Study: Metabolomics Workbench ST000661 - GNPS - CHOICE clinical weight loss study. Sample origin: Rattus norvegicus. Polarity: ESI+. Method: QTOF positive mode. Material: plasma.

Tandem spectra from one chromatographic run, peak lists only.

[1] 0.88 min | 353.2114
• 146.8716: 318
• 148.8899: 176
• 160.1180: 239
• 186.1404: 74
• 192.1465: 200
• 232.9824: 487
• 282.2298: 166
• 291.0321: 61
• 293.0026: 469
• 293.0219: 62
• 300.2390: 470
• 318.2500: 331
• 318.2650: 209
• 353.2107: 999

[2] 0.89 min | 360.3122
• 105.0349: 165
• 163.0751: 999
• 343.1541: 152

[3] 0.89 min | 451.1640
• 165.0304: 35
• 175.0152: 97
• 227.0437: 37
• 231.0793: 24
• 275.0663: 55
• 313.1200: 31
• 321.0325: 53
• 331.1313: 294
• 339.0423: 31
• 377.0933: 121
• 387.1932: 163
• 395.1028: 429
• 433.1557: 123
• 451.1646: 999

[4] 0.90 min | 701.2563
• 116.9686: 50
• 134.9792: 16
• 152.9904: 11
• 195.0364: 595
• 387.1960: 11
• 451.1642: 89
• 645.1901: 125
• 699.0322: 7
• 701.2557: 999

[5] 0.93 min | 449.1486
• 83.0496: 26
• 116.9694: 38
• 147.1125: 23
• 163.0141: 26
• 255.0058: 15
• 262.8273: 54
• 337.0241: 480
• 388.9914: 28
• 393.0865: 999
• 430.9995: 40
• 431.0209: 40
• 449.1437: 400

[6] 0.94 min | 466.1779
• 163.0146: 50
• 175.0137: 52
• 272.2589: 315
• 337.0233: 589
• 349.0899: 74
• 367.9992: 76
• 393.0871: 999
• 405.9400: 48
• 405.9535: 58
• 406.1738: 117
• 423.9678: 65
• 449.1460: 912
• 449.1761: 231
• 466.1772: 372

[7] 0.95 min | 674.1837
• 339.8859: 67
• 441.9906: 120
• 497.1582: 45
• 555.1428: 47
• 559.1450: 415
• 560.1655: 131
• 570.1680: 109
• 572.1584: 32
• 599.1214: 33
• 614.1604: 999
• 618.0030: 80
• 633.1658: 51
• 655.9822: 34
• 674.1849: 802

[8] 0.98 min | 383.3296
• 67.0666: 89
• 79.0534: 192
• 81.0742: 195
• 168.0910: 140
• 323.1416: 388
• 342.2021: 999

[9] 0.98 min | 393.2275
• 113.1350: 24
• 149.0240: 187
• 195.0325: 32
• 209.1321: 65
• 219.1785: 51
• 275.1765: 22
• 292.2004: 45
• 293.1861: 51
• 302.1855: 93
• 352.1793: 31
• 358.2621: 25
• 375.0584: 25
• 376.2601: 999
• 393.2230: 77

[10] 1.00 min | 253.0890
• 58.8936: 11
• 59.0643: 400
• 88.9383: 25
• 92.9326: 11
• 114.9531: 24
• 116.9681: 819
• 134.9792: 68
• 152.9884: 25
• 165.0741: 11
• 195.0362: 999
• 253.0896: 112

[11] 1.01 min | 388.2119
• 117.9716: 65
• 163.0763: 162
• 175.0172: 257
• 194.0469: 63
• 195.0322: 105
• 231.0768: 34
• 259.0785: 193
• 259.1841: 24
• 286.9669: 51
• 315.1355: 733
• 328.0817: 108
• 371.1983: 999
• 371.2174: 216
• 388.2122: 623

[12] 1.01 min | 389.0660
• 116.9684: 338
• 134.9791: 47
• 152.9886: 27
• 195.0359: 999
• 329.0078: 18
• 371.0537: 158
• 389.0654: 43

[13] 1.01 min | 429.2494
• 59.0602: 55
• 59.0656: 100
• 116.9690: 529
• 195.0347: 586
• 235.0658: 472
• 237.0804: 109
• 309.1751: 42
• 371.0539: 661
• 429.2470: 999

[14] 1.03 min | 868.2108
• 511.1546: 13
• 559.1423: 83
• 560.1570: 22
• 570.1661: 33
• 570.2043: 10
• 614.1613: 903
• 614.1958: 81
• 632.1685: 41
• 674.1935: 130
• 674.2220: 130
• 808.1909: 614
• 850.0596: 34
• 865.4736: 13
• 868.2106: 999

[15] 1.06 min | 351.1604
• 127.0921: 33
• 133.0267: 75
• 193.0640: 677
• 195.0351: 30
• 202.0779: 58
• 203.0905: 62
• 221.0869: 68
• 231.0753: 44
• 233.0571: 114
• 233.0986: 55
• 259.0771: 316
• 262.0671: 35
• 277.0850: 999
• 351.1585: 319

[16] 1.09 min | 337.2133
• 59.0638: 999
• 126.0581: 32
• 174.9229: 37
• 198.9572: 40
• 201.0479: 40
• 214.9481: 83
• 216.9492: 188
• 254.1509: 181
• 257.0018: 45
• 279.0928: 402
• 337.2162: 573

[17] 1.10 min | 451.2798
• 59.0634: 254
• 140.0541: 92
• 175.0087: 154
• 294.1431: 200
• 387.1877: 76
• 390.9772: 999
• 395.0477: 155
• 395.1053: 773
• 433.1364: 243

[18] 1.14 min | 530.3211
• 84.0823: 13
• 104.1058: 17
• 124.9974: 32
• 125.0089: 8
• 149.0222: 26
• 184.0741: 273
• 195.0350: 18
• 336.1267: 20
• 340.0666: 7
• 512.3148: 112
• 528.6536: 8
• 530.3242: 999

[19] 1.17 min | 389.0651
• 116.9687: 344
• 134.9790: 44
• 152.9889: 24
• 195.0362: 999
• 329.0085: 21
• 371.0545: 183
• 389.0655: 48

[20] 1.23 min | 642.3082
• 104.1084: 44
• 282.0416: 11
• 296.0557: 13
• 343.1943: 108
• 463.1938: 25
• 467.1859: 14
• 479.1866: 59
• 497.1991: 12
• 523.2178: 40
• 526.2606: 89
• 582.2902: 272
• 640.3497: 10
• 640.3818: 10
• 642.3079: 999

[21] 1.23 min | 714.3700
• 184.0733: 309
• 502.3303: 24
• 520.3389: 999
• 714.3691: 173

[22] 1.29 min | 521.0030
• 71.0758: 18
• 86.1002: 32
• 104.1085: 119
• 125.0003: 116
• 166.0647: 18
• 184.0736: 999
• 185.0793: 27
• 258.1093: 23
• 337.2761: 34
• 443.2539: 39
• 502.3285: 446
• 503.3313: 114
• 518.6871: 20

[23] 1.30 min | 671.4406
• 104.1098: 267
• 566.3245: 42
• 671.4406: 999

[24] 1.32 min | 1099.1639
• 184.0744: 48
• 502.3259: 66
• 520.3380: 313
• 526.3271: 73
• 544.3383: 411
• 567.3377: 20
• 623.4296: 27
• 647.4259: 22
• 1063.6687: 695
• 1063.7421: 18
• 1086.6711: 18
• 1087.6571: 25
• 1088.6848: 21
• 1099.1587: 999

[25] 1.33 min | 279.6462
• 86.0992: 399
• 104.1152: 221
• 112.9927: 674
• 118.9195: 246
• 118.9272: 242
• 135.9204: 410
• 136.9346: 209
• 151.9248: 157
• 162.9470: 419
• 166.0657: 197
• 184.0729: 999
• 192.9601: 210
• 224.1052: 172
• 240.1030: 904

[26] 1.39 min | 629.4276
• 86.1004: 140
• 104.1105: 40
• 184.0730: 36
• 198.0804: 22
• 319.1878: 35
• 343.2024: 29
• 532.3120: 73
• 553.3416: 28
• 558.3677: 74
• 569.3096: 56
• 571.3571: 509
• 571.3846: 25
• 612.2499: 136
• 629.4291: 999

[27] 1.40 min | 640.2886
• 203.0104: 78
• 262.0803: 57
• 304.0284: 20
• 477.1749: 22
• 483.2355: 81
• 524.2377: 37
• 535.4738: 36
• 537.1916: 421
• 542.3278: 70
• 558.2851: 98
• 580.1727: 45
• 580.2637: 76
• 630.2897: 17
• 640.2902: 999

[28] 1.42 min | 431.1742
• 57.0710: 43
• 116.9685: 177
• 195.0363: 372
• 223.0508: 122
• 237.0835: 833
• 241.0634: 66
• 243.0190: 50
• 271.2094: 84
• 279.1130: 57
• 297.1272: 55
• 319.0497: 73
• 335.1754: 71
• 375.1156: 277
• 431.1775: 999

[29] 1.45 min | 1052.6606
• 104.1095: 22
• 184.0742: 17
• 483.2358: 17
• 518.3247: 73
• 519.3307: 12
• 520.3277: 12
• 542.3148: 27
• 752.3202: 28
• 813.0259: 14
• 949.3467: 12
• 949.4836: 16
• 949.5406: 48
• 992.4429: 20
• 1052.6649: 999

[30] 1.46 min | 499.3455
• 59.0666: 24
• 86.0969: 12
• 87.1025: 12
• 125.0001: 25
• 127.0042: 11
• 184.0737: 432
• 184.0976: 13
• 185.0772: 297
• 186.0793: 290
• 186.1127: 9
• 187.0786: 66
• 187.0911: 9
• 481.3468: 21
• 499.3482: 999
